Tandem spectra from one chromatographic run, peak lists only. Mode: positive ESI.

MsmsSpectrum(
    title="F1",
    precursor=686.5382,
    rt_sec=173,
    peak_list=[(88.111,327),(113.128,189),(149.024,1391),(167.034,321),(261.143,201),(279.159,1369),(301.143,246),(370.188,328),(391.280,5097),(408.319,373),(459.283,228),(627.364,445),(633.500,876),(633.533,357),(650.428,489),(651.514,1704),(669.516,2095),(686.539,9999)]
)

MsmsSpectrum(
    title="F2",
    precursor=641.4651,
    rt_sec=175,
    peak_list=[(102.125,77),(111.090,62),(285.164,112),(301.140,69),(325.206,100),(361.233,1201),(363.297,72),(540.262,60),(583.267,106),(623.411,69),(641.470,9999)]
)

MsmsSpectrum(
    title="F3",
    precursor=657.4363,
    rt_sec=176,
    peak_list=[(59.062,261),(301.139,2795),(359.185,61),(375.184,127),(377.199,270),(378.280,73),(379.282,1030),(493.209,64),(584.239,66),(597.272,80),(597.454,118),(616.156,88),(616.185,134),(621.468,93),(639.420,68),(640.293,71),(640.315,152),(657.435,9999)]
)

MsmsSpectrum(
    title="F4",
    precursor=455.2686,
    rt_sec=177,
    peak_list=[(59.063,249),(177.137,130),(320.177,175),(321.208,9857),(335.227,917),(339.209,180),(377.225,806),(379.283,190),(395.247,1742),(395.271,485),(413.257,99),(414.236,99),(414.265,554),(419.405,200),(420.355,451),(437.346,255),(437.432,204),(455.266,9999)]
)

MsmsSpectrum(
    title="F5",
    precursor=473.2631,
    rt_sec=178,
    peak_list=[(59.063,1628),(88.114,58),(413.263,377),(420.386,287),(473.264,9999)]
)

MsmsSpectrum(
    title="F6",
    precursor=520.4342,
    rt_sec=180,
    peak_list=[(147.118,497),(161.130,519),(175.150,331),(184.069,1693),(213.159,398),(223.164,1237),(223.179,441),(239.163,1266),(251.206,525),(279.235,912),(303.227,317),(345.273,676),(361.273,518),(467.386,2380),(485.392,938),(485.414,1173),(503.320,408),(503.412,9999)]
)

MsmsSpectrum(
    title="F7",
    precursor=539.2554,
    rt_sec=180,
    peak_list=[(107.048,299),(159.082,1854),(175.014,798),(184.073,901),(231.078,610),(253.120,488),(261.110,496),(357.068,349),(373.084,601),(477.246,382),(483.184,867),(486.407,429),(504.412,412),(521.381,691),(521.431,755),(522.417,670),(522.436,657),(539.255,9999)]
)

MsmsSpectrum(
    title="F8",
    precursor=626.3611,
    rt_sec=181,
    peak_list=[(59.062,128),(88.114,1576),(167.069,460),(293.213,171),(355.067,125),(432.390,345),(433.369,4853),(433.408,311),(545.431,310),(566.346,237),(591.461,444),(609.379,878),(609.404,3174),(609.482,983),(626.357,9999)]
)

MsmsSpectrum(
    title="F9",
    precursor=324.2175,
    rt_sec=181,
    peak_list=[(88.119,113),(109.103,188),(113.059,96),(149.022,6435),(181.082,243),(205.082,1634),(205.095,891),(262.986,195),(279.094,201),(279.161,6054),(307.157,211),(307.233,842),(324.216,9999)]
)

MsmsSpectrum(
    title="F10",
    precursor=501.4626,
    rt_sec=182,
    peak_list=[(59.062,9999),(111.088,1489),(223.086,384),(223.099,1918),(367.287,984),(369.335,988),(369.356,3951),(438.424,3766),(441.290,1080),(466.356,1665)]
)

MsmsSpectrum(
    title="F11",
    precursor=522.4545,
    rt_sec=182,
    peak_list=[(184.071,2536),(251.190,619),(339.275,959),(393.308,516),(451.384,1244),(458.411,418),(464.383,421),(468.400,422),(469.407,4080),(481.358,1500),(487.378,431),(487.416,6252),(504.337,637),(504.368,439),(504.397,1169),(504.418,1023),(505.422,9999),(505.446,2133)]
)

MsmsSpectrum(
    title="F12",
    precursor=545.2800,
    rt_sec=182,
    peak_list=[(144.942,108),(165.030,169),(183.040,1335),(229.002,2810),(295.221,143),(321.238,197),(361.091,104),(379.104,870),(435.170,9999),(545.281,4201)]
)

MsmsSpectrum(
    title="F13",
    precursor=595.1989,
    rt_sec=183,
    peak_list=[(59.063,2189),(95.085,514),(109.097,514),(279.234,529),(317.112,2416),(319.204,1194),(405.382,1376),(524.456,805),(542.471,1229),(559.456,582),(559.480,2602),(560.441,1391),(560.476,8075),(577.459,1267),(577.489,2414),(578.461,930),(578.491,4289),(595.199,9999)]
)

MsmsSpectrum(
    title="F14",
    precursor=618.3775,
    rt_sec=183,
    peak_list=[(88.076,130),(88.113,3497),(119.088,170),(337.233,562),(338.236,623),(338.253,160),(339.248,192),(340.252,184),(435.165,243),(435.180,176),(531.261,226),(531.285,226),(559.155,177),(600.468,168),(618.375,9999)]
)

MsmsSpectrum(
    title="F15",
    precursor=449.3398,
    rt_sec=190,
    peak_list=[(59.062,2488),(104.994,820),(117.007,228),(149.025,128),(183.123,142),(243.016,973),(307.242,207),(307.262,184),(315.235,537),(367.281,9999),(371.190,203),(389.229,156),(389.260,2658),(407.258,239),(414.348,321),(431.334,218),(431.363,316),(431.382,738)]
)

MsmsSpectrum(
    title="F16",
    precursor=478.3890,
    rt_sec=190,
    peak_list=[(59.064,381),(88.077,164),(88.112,3689),(91.055,56),(159.112,147),(168.001,227),(200.090,330),(368.289,447),(418.348,596),(432.402,485),(443.354,737),(460.197,625),(460.390,500),(460.412,250),(478.393,9999)]
)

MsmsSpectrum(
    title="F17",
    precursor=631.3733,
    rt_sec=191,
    peak_list=[(59.062,8176),(333.205,1134),(347.239,1157),(454.365,2648),(455.387,1989),(472.370,1013),(511.177,1053),(519.987,1062),(571.175,1856),(571.233,4950),(571.327,2599),(573.320,1487),(593.424,1891),(595.409,1074),(595.475,3031),(599.470,2535),(613.478,9999),(614.347,1925)]
)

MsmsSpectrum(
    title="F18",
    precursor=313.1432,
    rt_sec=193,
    peak_list=[(65.039,146),(91.055,6240),(99.051,135),(141.130,216),(149.023,9999),(151.150,167),(165.124,175),(184.120,185),(205.088,4023),(239.059,210),(239.073,281),(239.080,210),(239.130,210),(253.249,144),(277.170,302),(281.248,418),(295.227,312),(313.142,4604)]
)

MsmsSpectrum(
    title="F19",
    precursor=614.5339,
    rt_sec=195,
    peak_list=[(171.101,398),(225.188,273),(245.226,1639),(263.236,2837),(279.229,340),(281.247,9276),(297.237,286),(299.257,3205),(317.269,7485),(391.394,313),(419.341,367),(419.387,370),(437.397,309),(543.474,530),(561.488,3781),(579.495,9999),(597.508,7885),(614.527,5615)]
)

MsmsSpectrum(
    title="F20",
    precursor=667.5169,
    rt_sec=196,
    peak_list=[(309.209,1345),(323.227,964),(327.227,106),(365.247,51),(370.346,56),(383.242,302),(607.495,1095),(667.515,9999)]
)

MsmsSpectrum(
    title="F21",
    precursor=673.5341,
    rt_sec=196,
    peak_list=[(329.243,9999),(367.282,1647),(389.263,455),(613.406,106),(613.496,100),(613.519,202),(673.534,7826)]
)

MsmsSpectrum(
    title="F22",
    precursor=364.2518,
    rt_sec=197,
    peak_list=[(71.088,355),(85.100,279),(95.086,349),(109.101,293),(149.022,254),(236.250,260),(253.251,519),(254.249,377),(255.260,1603),(273.268,421),(323.227,9145),(327.291,846),(328.295,814),(329.294,9999),(341.237,303),(346.301,481),(347.308,6830),(364.251,1031)]
)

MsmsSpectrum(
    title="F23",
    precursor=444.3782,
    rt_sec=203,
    peak_list=[(57.072,189),(59.063,3996),(139.101,221),(185.109,340),(310.210,293),(323.226,225),(324.226,1183),(324.244,364),(363.330,595),(381.374,773),(384.247,1306),(395.320,166),(395.354,166),(409.345,168),(409.372,1432),(427.268,516),(427.375,301),(444.379,9999)]
)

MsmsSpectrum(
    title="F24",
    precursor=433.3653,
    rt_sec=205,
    peak_list=[(119.085,646),(120.089,331),(135.082,196),(136.084,276),(151.081,115),(281.144,220),(282.147,147),(373.295,145),(377.090,315),(392.109,111),(397.352,298),(415.336,191),(415.355,947),(415.370,305),(416.211,2118),(416.253,153),(416.336,191),(433.368,9999)]
)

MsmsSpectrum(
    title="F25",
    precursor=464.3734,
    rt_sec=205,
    peak_list=[(74.098,4201),(88.112,128),(207.025,126),(223.063,501),(223.163,127),(302.149,161),(341.025,457),(391.278,204),(423.322,149),(428.355,256),(429.092,774),(429.318,150),(429.377,176),(431.084,359),(446.376,589),(447.107,485),(447.346,377),(464.374,9999)]
)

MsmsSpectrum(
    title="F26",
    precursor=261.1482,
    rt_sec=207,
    peak_list=[(98.975,9999),(99.978,2047),(99.992,1024),(158.988,323),(159.001,323),(159.033,968),(160.001,2105),(160.030,647),(160.043,2428),(188.146,1053),(200.064,1810),(201.064,544)]
)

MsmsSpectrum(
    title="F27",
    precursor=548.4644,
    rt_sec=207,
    peak_list=[(119.087,2270),(133.066,687),(159.119,312),(195.138,469),(251.198,2219),(263.126,851),(279.231,2069),(307.120,1052),(361.307,269),(375.348,274),(389.343,279),(397.196,1372),(411.174,823),(495.429,825),(513.422,1240),(531.272,9999),(531.443,5576),(548.464,9008)]
)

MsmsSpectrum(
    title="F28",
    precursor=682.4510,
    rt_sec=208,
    peak_list=[(59.063,923),(119.086,670),(133.064,494),(279.120,223),(411.177,339),(413.188,346),(429.201,239),(441.192,575),(531.256,560),(531.277,1085),(545.238,553),(581.284,249),(637.335,3475),(637.385,391),(665.347,3792),(665.445,282),(680.181,713),(682.447,9999)]
)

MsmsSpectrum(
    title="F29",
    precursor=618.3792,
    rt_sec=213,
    peak_list=[(88.113,1493),(337.240,115),(338.236,128),(441.313,61),(455.338,67),(506.191,157),(531.266,114),(558.335,63),(562.245,68),(600.473,71),(601.338,86),(601.481,91),(618.377,9999)]
)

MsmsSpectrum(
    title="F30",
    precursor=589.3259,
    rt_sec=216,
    peak_list=[(59.063,1030),(531.276,68),(571.459,74),(589.327,9999)]
)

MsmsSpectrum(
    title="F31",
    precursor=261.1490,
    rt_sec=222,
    peak_list=[(98.974,9999),(99.977,4958),(116.986,500),(139.999,3285),(140.010,1095),(141.006,3023),(158.999,2333),(159.032,4379),(159.994,1171),(160.003,1756),(160.034,4264),(200.023,1963),(201.017,2625),(201.062,1969),(243.116,2164),(244.152,1446)]
)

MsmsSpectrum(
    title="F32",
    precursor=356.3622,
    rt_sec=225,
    peak_list=[(59.063,4892),(88.115,973),(133.098,133),(227.140,1388),(253.141,916),(298.308,2983),(311.295,1523),(339.295,637),(339.320,4650),(339.347,424),(356.364,9999)]
)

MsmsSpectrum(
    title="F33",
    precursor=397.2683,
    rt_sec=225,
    peak_list=[(59.065,2273),(119.024,922),(119.034,1709),(155.030,2973),(165.158,1343),(173.042,4121),(279.165,1744),(285.168,4703),(323.221,2816),(323.237,1877),(337.235,9999),(379.299,1356),(379.325,2033)]
)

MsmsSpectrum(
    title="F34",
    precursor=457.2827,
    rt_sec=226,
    peak_list=[(59.060,221),(155.033,196),(173.038,310),(285.182,221),(289.094,611),(303.233,137),(323.225,5063),(337.241,1717),(345.159,720),(345.175,219),(379.259,153),(396.931,157),(397.288,4060),(397.320,209),(401.226,4226),(401.254,566),(415.284,427),(457.287,9999)]
)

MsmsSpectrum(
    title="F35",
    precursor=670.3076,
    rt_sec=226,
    peak_list=[(353.000,123),(354.203,246),(541.163,764),(597.217,2146),(597.293,246),(653.283,9999),(653.355,300),(653.379,873),(670.302,2268)]
)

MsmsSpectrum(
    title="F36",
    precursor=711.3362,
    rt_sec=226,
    peak_list=[(59.062,598),(266.964,77),(266.981,384),(267.004,154),(321.139,84),(413.263,287),(433.368,196),(583.099,341),(651.346,1260),(711.327,9999)]
)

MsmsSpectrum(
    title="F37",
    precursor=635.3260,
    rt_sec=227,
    peak_list=[(59.066,116),(163.111,219),(219.178,312),(223.053,105),(271.195,130),(279.118,280),(305.029,76),(335.166,168),(355.219,160),(361.101,427),(411.083,53),(467.142,604),(515.314,119),(523.201,1409),(579.262,1174),(579.291,93),(618.184,98),(635.322,9999)]
)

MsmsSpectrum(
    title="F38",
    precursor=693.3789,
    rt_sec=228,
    peak_list=[(59.063,308),(301.141,698),(302.144,692),(303.148,443),(347.246,51),(413.264,1059),(414.268,1972),(415.272,1808),(633.180,174),(633.315,143),(633.415,58),(693.381,9999)]
)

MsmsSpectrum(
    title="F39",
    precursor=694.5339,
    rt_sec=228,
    peak_list=[(253.256,154),(407.258,152),(414.274,180),(415.273,298),(416.275,201),(579.533,9999),(634.412,116),(677.519,166),(694.536,2751)]
)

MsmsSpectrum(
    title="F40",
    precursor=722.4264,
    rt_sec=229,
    peak_list=[(88.114,531),(180.112,67),(184.077,68),(291.233,213),(391.297,99),(413.259,887),(593.376,243),(602.486,184),(620.387,124),(645.280,190),(649.166,191),(662.138,128),(678.387,260),(705.220,66),(705.250,331),(705.392,66),(705.492,839),(722.430,9999)]
)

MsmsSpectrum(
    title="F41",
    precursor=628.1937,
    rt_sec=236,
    peak_list=[(73.048,187),(147.065,106),(149.044,140),(207.032,455),(223.063,2409),(241.073,370),(266.998,1577),(281.051,1897),(297.082,812),(341.018,1670),(355.071,8085),(371.101,9999),(389.112,319),(429.086,1765),(445.120,2905),(593.160,834),(611.170,655),(628.195,7597)]
)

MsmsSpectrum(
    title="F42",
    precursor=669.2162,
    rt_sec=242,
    peak_list=[(59.063,1385),(219.174,2499),(279.093,364),(301.139,57),(413.261,201),(596.368,643),(609.161,81),(609.342,81),(669.221,9999)]
)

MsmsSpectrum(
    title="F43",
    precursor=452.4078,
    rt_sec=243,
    peak_list=[(123.118,185),(135.117,188),(137.135,174),(147.117,270),(161.131,212),(163.136,237),(174.146,490),(195.137,156),(275.274,246),(287.269,189),(337.290,341),(389.373,147),(392.200,515),(399.366,1214),(417.243,152),(417.371,9999),(435.375,7792),(452.409,2104)]
)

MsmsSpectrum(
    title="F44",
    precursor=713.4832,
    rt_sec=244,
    peak_list=[(163.108,216),(163.115,242),(219.174,1113),(301.144,165),(323.159,305),(416.144,249),(435.344,460),(472.214,781),(528.264,965),(528.296,296),(530.459,843),(584.322,344),(597.395,199),(653.351,312),(653.379,139),(653.428,260),(677.430,159),(713.491,9999)]
)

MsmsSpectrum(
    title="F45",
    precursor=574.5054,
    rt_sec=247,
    peak_list=[(149.023,4555),(184.144,171),(199.167,179),(205.085,3759),(249.180,175),(269.248,199),(277.217,488),(279.158,8734),(279.232,699),(283.261,187),(296.185,402),(401.410,548),(419.425,1814),(437.436,4231),(465.431,2303),(521.447,780),(539.454,2673),(557.464,9999)]
)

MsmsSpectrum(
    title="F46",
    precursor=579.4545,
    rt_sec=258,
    peak_list=[(301.141,7948),(525.463,118),(526.472,131),(543.473,780),(544.476,450),(561.489,1156),(562.490,1554),(579.456,9999)]
)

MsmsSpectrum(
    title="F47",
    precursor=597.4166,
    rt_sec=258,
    peak_list=[(133.099,64),(219.170,129),(262.988,64),(280.237,68),(317.177,356),(319.197,173),(357.261,60),(515.246,126),(516.482,566),(526.466,159),(534.481,62),(544.483,1357),(561.476,110),(562.487,1604),(579.409,76),(579.498,100),(580.499,1334),(597.425,9999)]
)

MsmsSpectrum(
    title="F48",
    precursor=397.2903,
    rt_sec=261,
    peak_list=[(59.061,729),(102.134,295),(109.097,229),(119.024,972),(119.087,733),(155.029,1055),(173.040,922),(263.141,711),(271.147,217),(274.857,218),(277.211,219),(285.166,2441),(336.959,402),(337.158,322),(338.963,403),(379.353,284),(380.303,427),(397.294,9999)]
)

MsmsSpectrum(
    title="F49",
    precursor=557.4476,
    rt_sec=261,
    peak_list=[(167.155,198),(224.068,183),(267.990,150),(279.098,276),(279.141,153),(297.087,158),(298.082,159),(301.134,159),(356.080,231),(413.275,336),(419.418,263),(437.429,621),(437.442,454),(465.425,396),(476.457,334),(522.435,546),(539.457,171),(557.451,9999)]
)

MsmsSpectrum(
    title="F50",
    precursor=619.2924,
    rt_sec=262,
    peak_list=[(117.008,138),(147.021,55),(321.249,101),(339.247,478),(341.152,63),(361.158,154),(533.220,78),(557.049,53),(558.905,80),(559.385,80),(563.229,442),(589.246,82),(589.277,713),(589.295,192),(589.312,306),(601.437,83),(617.319,234),(619.294,9999)]
)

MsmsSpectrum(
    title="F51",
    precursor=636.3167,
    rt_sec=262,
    peak_list=[(59.063,200),(117.009,123),(463.190,125),(533.222,104),(563.224,478),(589.281,979),(619.295,9999),(636.324,1348)]
)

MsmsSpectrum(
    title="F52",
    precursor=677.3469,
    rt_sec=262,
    peak_list=[(59.063,351),(101.113,127),(184.073,160),(287.121,209),(558.160,225),(579.539,459),(615.229,362),(616.185,550),(617.178,9999),(617.237,167),(617.373,272),(617.432,710),(617.461,265),(619.417,279),(633.255,226),(636.402,226),(639.425,170),(677.351,6894)]
)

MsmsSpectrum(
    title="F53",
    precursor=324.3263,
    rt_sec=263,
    peak_list=[(86.098,164),(88.112,58),(149.023,1191),(205.084,469),(279.094,61),(279.159,1074),(289.174,51),(307.177,232),(324.325,9999)]
)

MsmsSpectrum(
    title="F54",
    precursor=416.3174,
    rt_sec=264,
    peak_list=[(88.113,1495),(119.087,769),(120.088,1057),(135.079,2883),(175.114,436),(191.145,2658),(193.123,1468),(239.238,640),(247.202,1083),(249.183,798),(255.197,734),(287.164,3762),(339.237,592),(343.227,4597),(399.266,428),(399.348,3672),(399.395,612),(416.314,9999)]
)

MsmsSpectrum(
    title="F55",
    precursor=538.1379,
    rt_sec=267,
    peak_list=[(207.031,3813),(223.063,9999),(225.044,252),(281.051,9750),(297.083,1428),(299.061,2429),(326.966,213),(387.307,331),(397.371,855),(415.041,437),(475.875,202),(480.249,461),(503.107,1188),(505.117,283),(520.358,192),(520.388,288),(521.117,5820),(538.146,7377)]
)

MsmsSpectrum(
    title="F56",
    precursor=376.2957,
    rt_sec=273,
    peak_list=[(71.087,121),(88.113,255),(95.086,132),(97.072,119),(97.082,208),(137.131,141),(255.940,193),(256.967,918),(267.272,900),(299.273,209),(341.191,779),(341.238,612),(341.273,612),(341.302,2883),(344.287,168),(359.250,543),(359.313,1686),(376.299,9999)]
)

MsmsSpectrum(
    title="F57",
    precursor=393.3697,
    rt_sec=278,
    peak_list=[(57.075,287),(67.055,221),(71.087,519),(109.102,1266),(113.131,273),(149.023,9999),(150.027,8699),(151.027,5658),(167.032,1226),(168.038,1547),(169.038,908),(262.151,320),(263.160,421),(279.162,243),(280.164,1110),(281.163,692),(348.313,271),(393.371,3151)]
)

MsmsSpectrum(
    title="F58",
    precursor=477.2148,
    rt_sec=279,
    peak_list=[(57.072,154),(147.116,184),(159.079,248),(193.041,217),(205.041,153),(213.164,342),(215.142,970),(223.051,1529),(241.061,196),(243.173,403),(271.205,1753),(279.115,2810),(297.125,143),(305.034,1572),(335.177,5263),(361.097,3723),(417.159,9999),(477.214,723)]
)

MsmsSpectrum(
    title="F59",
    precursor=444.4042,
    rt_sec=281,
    peak_list=[(111.115,919),(121.104,1279),(129.055,2312),(138.094,342),(139.113,686),(156.140,3270),(157.086,1822),(174.149,4604),(185.111,1583),(253.250,1388),(311.298,513),(324.226,1047),(408.137,2349),(409.331,882),(409.372,9999),(427.329,1803),(427.372,9187)]
)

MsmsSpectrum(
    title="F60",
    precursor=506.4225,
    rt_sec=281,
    peak_list=[(88.112,5590),(147.018,155),(227.195,290),(245.002,501),(321.032,1033),(321.049,230),(377.089,4372),(386.320,378),(433.147,1581),(433.172,933),(488.333,566),(489.208,1042),(489.224,2156),(489.293,638),(506.420,9999)]
)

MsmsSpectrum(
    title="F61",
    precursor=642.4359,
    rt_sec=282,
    peak_list=[(119.084,337),(239.235,216),(281.117,171),(337.186,274),(385.297,600),(456.123,281),(487.339,364),(505.349,940),(511.194,314),(512.195,991),(513.197,1171),(567.261,134),(568.251,495),(569.257,1079),(624.325,455),(625.322,9999),(625.408,2145),(642.433,1256)]
)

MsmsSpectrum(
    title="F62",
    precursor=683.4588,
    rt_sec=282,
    peak_list=[(223.052,152),(272.205,141),(279.112,151),(280.115,206),(335.178,214),(336.181,293),(337.185,236),(454.125,234),(455.126,316),(509.183,368),(510.186,1136),(511.191,2049),(566.249,607),(567.251,1759),(621.311,371),(622.308,2286),(623.316,9999),(683.460,530)]
)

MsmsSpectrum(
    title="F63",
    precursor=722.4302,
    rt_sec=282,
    peak_list=[(101.108,133),(102.128,3064),(223.053,81),(271.206,77),(279.113,101),(335.177,119),(433.151,222),(453.122,205),(509.182,716),(565.248,487),(621.309,7382),(720.143,76),(722.426,9999)]
)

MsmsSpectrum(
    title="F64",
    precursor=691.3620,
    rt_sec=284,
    peak_list=[(71.062,1998),(184.069,181),(301.137,338),(301.156,253),(413.268,1307),(621.321,182),(673.584,126),(691.359,9999)]
)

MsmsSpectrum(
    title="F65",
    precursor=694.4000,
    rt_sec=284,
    peak_list=[(74.098,1013),(509.185,125),(510.186,68),(579.534,2038),(621.306,492),(622.291,72),(622.317,153),(692.213,59),(694.398,9999)]
)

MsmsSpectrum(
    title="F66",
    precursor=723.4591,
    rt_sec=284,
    peak_list=[(102.128,2440),(103.087,240),(103.131,429),(336.181,102),(433.153,113),(509.188,258),(510.187,533),(565.252,213),(566.251,410),(621.306,2584),(622.313,9999),(721.137,102)]
)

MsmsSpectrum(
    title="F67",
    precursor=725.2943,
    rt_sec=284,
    peak_list=[(102.126,172),(621.293,118),(622.310,344),(623.318,414),(624.317,759),(643.292,9999),(668.192,102),(684.238,1068),(725.294,4677)]
)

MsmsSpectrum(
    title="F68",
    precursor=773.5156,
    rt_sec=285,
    peak_list=[(153.140,438),(184.074,810),(191.139,221),(219.175,1269),(280.113,188),(336.178,218),(453.109,240),(454.124,213),(509.188,532),(510.189,650),(565.247,410),(566.253,1216),(621.316,2676),(622.311,9999),(638.334,853),(639.337,2942),(639.382,206),(756.476,275)]
)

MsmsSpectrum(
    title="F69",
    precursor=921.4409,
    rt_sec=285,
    peak_list=[(301.140,1582),(643.290,9999),(877.287,184),(921.442,6445)]
)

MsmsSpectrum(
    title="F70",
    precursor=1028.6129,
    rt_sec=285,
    peak_list=[(335.173,109),(391.283,236),(509.186,399),(565.247,787),(621.309,9999),(638.334,3896),(1028.613,1343)]
)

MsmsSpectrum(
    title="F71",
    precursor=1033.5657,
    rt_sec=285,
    peak_list=[(413.264,4006),(621.312,148),(622.318,121),(643.289,7538),(1033.567,9999)]
)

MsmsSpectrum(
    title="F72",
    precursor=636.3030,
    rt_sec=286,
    peak_list=[(453.120,407),(509.191,646),(619.324,2376),(621.311,9999)]
)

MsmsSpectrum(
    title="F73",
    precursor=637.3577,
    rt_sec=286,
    peak_list=[(215.139,277),(223.049,301),(241.199,431),(271.201,394),(279.117,126),(335.179,1186),(453.122,617),(509.186,3208),(525.198,173),(565.245,3159),(565.280,582),(581.221,304),(581.255,456),(621.257,126),(621.307,9999),(622.302,503),(622.335,157),(623.391,252)]
)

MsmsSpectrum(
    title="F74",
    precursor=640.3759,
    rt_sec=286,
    peak_list=[(223.052,300),(224.054,238),(272.209,256),(279.114,271),(280.118,344),(281.120,212),(335.178,295),(336.181,467),(337.183,365),(454.126,553),(455.128,621),(509.186,312),(510.188,1659),(511.191,2483),(566.251,916),(567.254,2829),(622.314,1020),(623.316,9999)]
)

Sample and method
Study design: Serum from people with fatty liver disease (NAFLD/NASH) was collected at baseline and after 1 and 12 months of subcutaneous leptin treatment. The study asks how the serum metabolome changes during leptin administration.
Run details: method: positive mode QTOF; run type: pooled QC
Dataset: Metabolomics Workbench ST000677 - GNPS - Nonalcoholic steatohepatitis (NASH) changes with S.Q. Leptin administrations
